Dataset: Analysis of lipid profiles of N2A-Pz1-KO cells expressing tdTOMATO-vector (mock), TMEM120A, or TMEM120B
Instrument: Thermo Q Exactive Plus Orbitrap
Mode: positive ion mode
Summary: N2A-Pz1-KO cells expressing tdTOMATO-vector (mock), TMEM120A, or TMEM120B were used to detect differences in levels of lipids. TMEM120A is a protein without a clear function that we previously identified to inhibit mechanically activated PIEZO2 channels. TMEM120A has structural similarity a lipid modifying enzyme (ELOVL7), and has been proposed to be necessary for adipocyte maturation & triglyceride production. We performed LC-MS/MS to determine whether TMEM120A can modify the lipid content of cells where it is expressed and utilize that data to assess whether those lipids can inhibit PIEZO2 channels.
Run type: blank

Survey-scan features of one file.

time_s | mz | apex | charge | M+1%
527 | 394.330 | 1.4e4 | - | -
527 | 366.248 | 1.3e4 | - | -
528 | 306.300 | 3.1e4 | - | -
528 | 366.300 | 2.4e4 | - | -
528 | 896.462 | 1.8e4 | - | -
528 | 776.571 | 1.7e4 | - | -
528 | 313.329 | 1.7e4 | - | -
528 | 537.951 | 1.6e4 | - | -
528 | 452.321 | 1.5e4 | - | -
528 | 333.263 | 1.4e4 | - | -
528 | 317.114 | 1.3e4 | - | -
528 | 440.300 | 2.1e4 | - | -
528 | 484.399 | 1.5e4 | - | -
528 | 373.350 | 1.4e4 | - | -
528 | 501.316 | 1.3e4 | - | -
529 | 590.425 | 5.3e4 | - | -
529 | 450.320 | 1.9e4 | - | -
529 | 360.274 | 1.4e4 | - | -
529 | 355.109 | 2.0e4 | - | -
530 | 420.367 | 2.5e4 | - | -
530 | 626.969 | 1.4e4 | - | -
530 | 382.331 | 5.0e4 | - | -
530 | 426.357 | 4.3e4 | - | -
530 | 454.373 | 4.2e4 | 1 | 28
530 | 361.365 | 2.4e4 | - | -
530 | 591.429 | 1.8e4 | - | -
530 | 376.241 | 1.7e4 | - | -
530 | 317.016 | 1.6e4 | - | -
530 | 366.284 | 1.3e4 | - | -
531 | 688.519 | 4.2e4 | 1 | 39
531 | 397.219 | 2.8e4 | - | -
531 | 344.352 | 2.7e4 | - | -
531 | 442.213 | 2.1e4 | - | -
531 | 539.883 | 1.7e4 | - | -
531 | 478.352 | 1.7e4 | - | -
531 | 477.361 | 1.4e4 | - | -
531 | 607.957 | 1.3e4 | - | -
531 | 429.894 | 1.3e4 | - | -
531 | 342.263 | 4.9e4 | - | -
531 | 406.367 | 2.1e4 | - | -
531 | 359.206 | 1.3e4 | - | -
531 | 472.326 | 1.3e4 | - | -
532 | 732.545 | 3.0e4 | 1 | 48
532 | 392.352 | 2.6e4 | - | -
532 | 533.920 | 1.3e4 | - | -
532 | 410.347 | 5.0e4 | - | -
532 | 529.439 | 4.6e4 | - | -
532 | 368.315 | 2.4e4 | - | -
532 | 341.287 | 2.3e4 | - | -
532 | 414.182 | 1.8e4 | - | -
533 | 356.260 | 1.7e4 | - | -
533 | 436.253 | 1.5e4 | - | -
533 | 345.160 | 1.4e4 | - | -
533 | 370.331 | 4.0e4 | - | -
533 | 361.177 | 1.9e4 | - | -
533 | 394.258 | 1.5e4 | - | -
533 | 536.886 | 1.4e4 | - | -
533 | 416.109 | 1.4e4 | - | -
533 | 492.404 | 1.3e4 | - | -
534 | 464.337 | 2.4e4 | - | -
534 | 370.253 | 1.8e4 | - | -
534 | 417.318 | 1.6e4 | - | -
534 | 547.403 | 1.5e4 | - | -
534 | 430.331 | 4.5e4 | 1 | 35
534 | 426.299 | 2.9e4 | - | -
534 | 440.315 | 2.6e4 | - | -
534 | 322.274 | 1.7e4 | - | -
534 | 358.258 | 1.7e4 | - | -
534 | 319.226 | 1.4e4 | - | -
534 | 785.428 | 1.3e4 | - | -
535 | 601.471 | 3.4e4 | - | -
535 | 340.198 | 2.3e4 | - | -
535 | 355.245 | 1.4e4 | - | -
535 | 386.151 | 2.3e4 | - | -
535 | 515.134 | 1.7e4 | - | -
535 | 532.160 | 1.6e4 | - | -
536 | 317.189 | 1.8e4 | - | -
536 | 315.156 | 1.6e4 | - | -
536 | 363.196 | 4.6e4 | - | -
536 | 303.192 | 3.4e4 | - | -
536 | 543.455 | 3.0e4 | - | -
536 | 374.268 | 1.8e4 | - | -
536 | 386.181 | 1.8e4 | - | -
536 | 307.263 | 1.3e4 | - | -
537 | 457.232 | 2.0e4 | - | -
537 | 384.268 | 1.6e4 | - | -
537 | 343.295 | 1.6e4 | - | -
537 | 428.300 | 1.5e4 | - | -
537 | 720.488 | 1.5e4 | - | -
537 | 331.224 | 1.3e4 | - | -
537 | 546.399 | 4.6e4 | - | -
537 | 416.315 | 4.3e4 | - | -
537 | 305.247 | 4.2e4 | - | -
537 | 351.192 | 2.3e4 | - | -
537 | 530.442 | 1.9e4 | - | -
537 | 375.214 | 1.4e4 | - | -
537 | 354.263 | 1.4e4 | - | -
538 | 359.244 | 2.1e4 | - | -
538 | 434.274 | 2.0e4 | - | -
538 | 652.004 | 1.4e4 | - | -
538 | 440.300 | 1.4e4 | - | -
538 | 355.283 | 1.3e4 | - | -
538 | 330.214 | 3.9e4 | - | -
538 | 300.289 | 1.6e4 | - | -
538 | 330.227 | 1.4e4 | - | -
539 | 462.306 | 2.0e4 | - | -
539 | 335.218 | 1.8e4 | - | -
539 | 448.254 | 1.5e4 | - | -
539 | 313.237 | 1.4e4 | - | -
540 | 349.294 | 2.8e4 | - | -
540 | 593.905 | 1.8e4 | - | -
540 | 394.243 | 1.7e4 | - | -
540 | 428.373 | 1.6e4 | - | -
540 | 324.289 | 2.8e4 | - | -
540 | 441.188 | 2.2e4 | - | -
540 | 390.337 | 1.9e4 | - | -
540 | 371.276 | 1.3e4 | - | -
541 | 344.185 | 2.9e4 | - | -
541 | 414.357 | 2.6e4 | - | -
541 | 307.261 | 2.2e4 | - | -
542 | 325.234 | 5.5e4 | 1 | 21
542 | 502.373 | 4.6e4 | - | -
542 | 390.321 | 2.1e4 | - | -
542 | 335.136 | 1.9e4 | - | -
542 | 376.128 | 1.7e4 | - | -
542 | 395.371 | 1.7e4 | - | -
542 | 310.273 | 1.6e4 | - | -
542 | 314.157 | 2.1e4 | - | -
542 | 790.587 | 1.9e4 | - | -
542 | 676.462 | 1.8e4 | - | -
543 | 327.251 | 3.4e4 | - | -
543 | 314.276 | 2.5e4 | - | -
543 | 306.251 | 2.0e4 | - | -
543 | 372.216 | 1.5e4 | - | -
543 | 337.314 | 1.4e4 | - | -
543 | 426.393 | 1.3e4 | - | -
543 | 408.331 | 1.3e4 | - | -
543 | 395.276 | 1.3e4 | - | -
543 | 396.347 | 5.1e4 | 1 | 29
543 | 394.367 | 4.6e4 | - | -
543 | 380.351 | 4.5e4 | 1 | 29
543 | 367.245 | 3.6e4 | - | -
543 | 362.289 | 2.8e4 | - | -
543 | 450.414 | 1.6e4 | - | -
544 | 354.269 | 2.2e4 | - | -
544 | 372.912 | 1.4e4 | - | -
544 | 444.368 | 1.3e4 | - | -
544 | 436.339 | 2.8e4 | - | -
544 | 344.984 | 1.8e4 | - | -
545 | 388.253 | 1.7e4 | - | -
545 | 402.321 | 1.3e4 | - | -
545 | 432.331 | 4.2e4 | - | -
545 | 388.320 | 2.5e4 | - | -
545 | 304.030 | 2.0e4 | - | -
545 | 384.274 | 1.7e4 | - | -
545 | 631.449 | 1.4e4 | - | -
545 | 307.262 | 1.3e4 | - | -
546 | 319.223 | 2.6e4 | - | -
546 | 342.300 | 2.4e4 | - | -
546 | 632.436 | 2.0e4 | - | -
546 | 430.243 | 1.6e4 | - | -
546 | 503.376 | 1.5e4 | - | -
546 | 319.284 | 3.8e4 | - | -
546 | 358.331 | 3.0e4 | - | -
546 | 319.267 | 1.7e4 | - | -
546 | 435.040 | 1.4e4 | - | -
546 | 360.274 | 1.3e4 | - | -
546 | 354.248 | 1.3e4 | - | -
547 | 458.347 | 3.9e4 | - | -
547 | 402.336 | 1.7e4 | - | -
547 | 327.252 | 2.7e4 | - | -
547 | 306.271 | 2.2e4 | - | -
547 | 430.316 | 1.4e4 | - | -
547 | 446.383 | 1.4e4 | - | -
548 | 307.262 | 1.7e4 | - | -
548 | 359.279 | 1.3e4 | - | -
548 | 446.347 | 3.0e4 | - | -
548 | 351.250 | 1.3e4 | - | -
549 | 376.305 | 2.1e4 | - | -
549 | 338.268 | 1.9e4 | - | -
549 | 367.208 | 1.9e4 | - | -
549 | 492.404 | 1.5e4 | - | -
549 | 416.109 | 1.4e4 | - | -
549 | 317.316 | 1.3e4 | - | -
549 | 428.279 | 2.7e4 | - | -
549 | 343.284 | 2.4e4 | - | -
549 | 428.373 | 1.8e4 | - | -
549 | 412.414 | 1.7e4 | - | -
549 | 414.182 | 1.7e4 | - | -
549 | 834.614 | 1.4e4 | - | -
549 | 333.276 | 1.4e4 | - | -
550 | 702.535 | 5.0e4 | - | -
550 | 364.248 | 2.8e4 | - | -
550 | 325.177 | 2.2e4 | - | -
550 | 526.431 | 1.3e4 | - | -
550 | 341.172 | 3.4e4 | - | -
550 | 349.140 | 2.4e4 | - | -
550 | 346.258 | 1.5e4 | - | -
550 | 467.369 | 1.4e4 | - | -
550 | 343.295 | 1.3e4 | - | -
